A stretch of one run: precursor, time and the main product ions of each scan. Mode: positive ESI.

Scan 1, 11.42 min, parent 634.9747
569.655   999
363.098   903
227.060   893
431.123   757
159.039   404
570.673   363
110.916   308
568.154   303
631.763   267
510.798   252

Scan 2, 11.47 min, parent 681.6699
615.789   999
616.795   753
227.059   647
263.255   508
569.654   469
643.783   457
678.773   385
231.034   357
679.809   301
183.148   285

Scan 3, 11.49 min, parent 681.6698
615.795   999
679.823   381
431.122   363
663.781   359
227.059   318
593.560   300
290.310   278
665.163   233
678.764   224
663.743   220

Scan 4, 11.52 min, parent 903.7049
575.542   999
661.618   978
662.624   625
520.495   380
515.494   320
227.061   316
606.571   316
576.544   290
901.987   206
473.457   193

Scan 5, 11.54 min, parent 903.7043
661.619   999
575.540   745
662.624   575
520.492   426
576.541   400
519.486   356
515.492   346
227.062   270
516.493   268
623.549   263

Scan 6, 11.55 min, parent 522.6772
520.832   999
461.189   339
184.975   333
227.064   321
481.210   285
520.655   268
441.355   262
437.361   250
520.464   250
318.082   238

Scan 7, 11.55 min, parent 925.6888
922.007   999
923.011   788
924.010   269
921.009   172
519.484   164
536.519   156
538.502   148
653.600   146
683.612   144
478.493   111

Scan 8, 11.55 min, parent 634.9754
431.114   999
227.058   978
159.039   714
363.095   518
364.099   513
569.656   470
499.144   322
632.777   301
632.743   291
458.482   280

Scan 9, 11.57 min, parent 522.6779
520.831   999
321.013   812
159.046   780
257.233   718
471.044   702
444.279   687
490.553   687
239.265   656
453.381   656
467.779   640

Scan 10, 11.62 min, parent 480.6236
441.506   999
442.507   378
473.263   316
369.176   248
466.548   231
296.185   220
445.026   220
135.068   215
244.065   215
344.054   203

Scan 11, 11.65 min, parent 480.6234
441.510   999
442.515   281
373.099   270
345.122   265
443.523   238
176.115   227
402.131   211
413.468   205
343.231   189
477.693   157

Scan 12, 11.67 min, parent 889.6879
611.543   999
887.994   563
612.549   413
551.492   345
227.061   185
610.536   167
552.501   94
611.611   83
613.556   80
467.770   67

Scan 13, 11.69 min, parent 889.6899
611.542   999
887.999   743
612.545   431
610.531   300
613.547   199
551.492   193
552.496   154
227.058   137
575.542   116
363.104   112

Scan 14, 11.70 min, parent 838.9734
227.058   999
567.156   347
159.040   232
771.216   180
431.119   153
295.081   125
635.177   122
838.974   110
568.163   107
301.309   95

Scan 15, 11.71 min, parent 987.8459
441.508   999
569.654   444
227.059   418
570.662   405
442.514   257
315.300   178
438.720   172
567.159   170
572.539   157
926.015   137

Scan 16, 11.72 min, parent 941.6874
227.060   999
557.487   929
585.531   926
923.974   852
558.490   750
499.444   700
924.981   692
514.477   630
643.559   572
537.480   521

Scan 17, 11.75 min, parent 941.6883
558.494   999
499.448   781
557.483   664
923.974   563
585.532   550
227.062   473
586.539   468
643.557   406
550.497   392
897.980   321

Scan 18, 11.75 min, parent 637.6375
227.060   999
363.100   746
431.124   664
569.657   421
159.040   414
499.138   210
618.916   204
271.281   187
353.419   168
457.480   164

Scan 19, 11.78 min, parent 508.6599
441.510   999
371.339   838
373.326   473
307.040   419
212.125   410
491.373   410
333.054   392
465.742   392
185.975   384
413.473   384

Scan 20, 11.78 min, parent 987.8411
441.509   999
227.060   579
569.655   576
442.516   287
570.658   285
438.713   220
984.165   201
480.785   169
539.496   169
431.107   167

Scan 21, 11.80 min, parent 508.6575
441.510   999
506.808   388
227.062   375
446.018   340
469.546   276
475.484   263
230.155   254
454.007   254
469.197   233
443.089   220

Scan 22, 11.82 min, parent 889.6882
611.544   999
887.992   904
612.541   389
551.497   285
227.060   232
159.036   202
609.558   200
473.468   191
552.495   181
579.506   181

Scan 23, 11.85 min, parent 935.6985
503.485   999
607.544   856
579.532   809
534.515   712
504.488   632
580.537   562
499.444   478
558.485   444
667.594   434
694.630   418

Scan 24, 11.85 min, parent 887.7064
611.544   999
609.562   394
551.495   314
565.525   281
610.556   253
612.551   251
552.496   239
608.549   193
227.061   181
466.753   165

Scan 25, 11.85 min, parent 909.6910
227.060   999
494.798   458
557.489   429
703.201   381
431.120   265
495.806   222
635.175   209
906.001   205
363.099   201
771.220   193

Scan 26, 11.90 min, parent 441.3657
438.715   999
439.716   702
371.342   114
227.059   105
372.348   86
326.928   85
404.235   79
208.203   76
147.187   75
408.710   73

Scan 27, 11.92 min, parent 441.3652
439.717   999
438.713   927
371.336   110
439.351   84
436.367   83
159.044   81
315.369   80
370.129   80
439.087   77
439.476   77

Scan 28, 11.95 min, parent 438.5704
301.316   999
301.371   900
172.867   819
307.212   819
392.887   769
380.834   622
401.828   590
435.997   590
371.340   508

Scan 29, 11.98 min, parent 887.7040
608.554   999
579.503   659
611.543   569
857.928   480
551.501   470
580.498   456
609.555   403
612.547   347
535.496   297
858.942   282

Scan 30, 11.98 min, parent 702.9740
227.060   999
431.120   841
363.100   412
159.040   410
499.137   218
295.082   183
432.121   158
567.160   130
494.799   119
699.319   117

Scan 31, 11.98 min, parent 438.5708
371.342   999
188.883   529
309.895   482
227.060   470
302.312   470

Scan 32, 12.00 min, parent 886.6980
608.558   999
857.938   924
858.944   549
609.566   518
579.502   513
227.058   447
580.508   423
592.547   322
611.541   310
593.554   259

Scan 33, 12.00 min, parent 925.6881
923.983   999
923.014   915
922.006   812
894.953   788
609.558   710
865.934   656
908.980   656
536.495   529
564.540   529
627.554   517

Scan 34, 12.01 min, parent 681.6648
615.796   999
616.849   729
261.272   648
339.377   648
404.471   648
422.084   634
229.057   621
466.752   621
227.058   607
477.397   607

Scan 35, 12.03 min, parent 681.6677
615.793   999
147.136   941
347.427   867
363.106   837
409.153   779
227.054   720
408.429   720
598.641   720
574.304   705
230.197   691

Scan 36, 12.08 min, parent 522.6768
520.822   999
159.034   487
498.217   306
516.793   306
389.038   293
440.198   293
493.522   281
252.995   275
387.245   275
426.197   268

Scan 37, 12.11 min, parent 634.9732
363.098   999
431.125   605
159.039   496
227.060   373
564.134   198
473.473   185
318.829   178
513.702   168
606.661   164
430.036   161

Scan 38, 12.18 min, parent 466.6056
299.315   999
95.128   929
450.419   912
464.659   912
161.137   859
238.219   841
247.086   701
251.742   701
266.255   649
417.409   649

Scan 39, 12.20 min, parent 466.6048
266.255   999
227.060   746
252.248   642
229.067   363
293.318   363
295.275   363
464.737   337
274.748   331
304.278   331
265.245   324

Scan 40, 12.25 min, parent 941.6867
699.614   999
700.619   390
537.482   177
815.939   174
816.943   153
701.621   129
613.537   118
477.492   113
639.567   92
923.978   85

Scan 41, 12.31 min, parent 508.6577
227.063   999
441.497   862
239.271   808
487.111   767
326.809   698
217.028   643
361.978   548
290.945   534
448.140   534
301.319   506

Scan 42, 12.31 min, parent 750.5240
709.722   999
711.723   944
712.730   492
710.721   429
748.209   133
489.398   87
695.694   82
748.907   77
159.039   75
294.102   75

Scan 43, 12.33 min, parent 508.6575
466.715   999
451.404   984
441.509   863
215.897   757
298.148   757
301.319   741
387.684   726
452.017   696
411.847   681
505.109   681

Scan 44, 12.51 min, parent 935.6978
935.697   999
503.320   606
699.384   436
504.325   232
693.397   201
607.349   117
694.404   105
613.332   105
520.321   94
639.352   87

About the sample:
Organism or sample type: Cyanobacteria
Acquired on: maXis
Preparation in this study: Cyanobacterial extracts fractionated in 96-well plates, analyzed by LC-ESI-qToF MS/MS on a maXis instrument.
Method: LC-ESI-qToF MS/MS, maXis
Dataset: Cyanobacteria
